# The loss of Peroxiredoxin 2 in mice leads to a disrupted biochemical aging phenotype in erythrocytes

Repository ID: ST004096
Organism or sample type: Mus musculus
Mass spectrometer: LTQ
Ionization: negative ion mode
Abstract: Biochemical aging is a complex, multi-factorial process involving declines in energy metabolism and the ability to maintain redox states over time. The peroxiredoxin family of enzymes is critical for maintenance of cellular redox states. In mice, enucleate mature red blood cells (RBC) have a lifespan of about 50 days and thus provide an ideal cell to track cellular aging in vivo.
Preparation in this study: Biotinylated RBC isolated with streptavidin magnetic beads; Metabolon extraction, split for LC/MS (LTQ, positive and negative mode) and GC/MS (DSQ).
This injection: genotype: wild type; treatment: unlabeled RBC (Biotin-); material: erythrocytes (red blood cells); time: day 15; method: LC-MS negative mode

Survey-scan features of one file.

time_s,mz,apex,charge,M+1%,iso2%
322,206.4,3.7e3,-,-,-
322,160.2,3.7e3,-,-,-
322,585.2,3.7e3,-,-,-
322,117.1,9.4e3,-,-,-
322,261.2,8.9e3,-,-,-
322,480.5,6.2e3,-,-,-
322,653.4,6.1e3,-,-,-
322,274.8,5.5e3,-,-,-
322,458.8,5.4e3,-,-,-
322,870.2,4.3e3,-,-,-
322,273.4,9.3e3,-,-,-
322,246.2,5.9e3,-,-,-
322,350.5,3.4e3,-,-,-
323,323.4,9.9e3,-,-,-
323,438.4,6.7e3,-,-,-
323,441.4,6.3e3,-,-,-
323,656.5,6.2e3,-,-,-
323,679.6,4.7e3,-,-,-
323,635.7,3.7e3,-,-,-
323,566.3,6.9e3,-,-,-
323,819.3,4.8e3,-,-,-
323,382.5,4.7e3,-,-,-
323,720.5,3.4e3,-,-,-
323,224.3,3.3e3,-,-,-
323,582.3,3.1e3,-,-,-
323,140.2,2.9e3,-,-,-
323,402.3,1.1e4,-,-,-
323,453.3,9.9e3,-,-,-
323,487.4,8.8e3,-,-,-
323,335.3,8.3e3,-,-,-
323,830.8,7.3e3,-,-,-
323,393.4,6.1e3,-,-,-
323,498.3,5.8e3,-,-,-
323,111.1,5.6e3,-,-,-
323,529.4,5.1e3,-,-,-
323,617.3,4.4e3,-,-,-
323,871.2,4.2e3,-,-,-
323,835.2,4.0e3,-,-,-
323,630.7,3.7e3,-,-,-
323,712.7,2.8e3,-,-,-
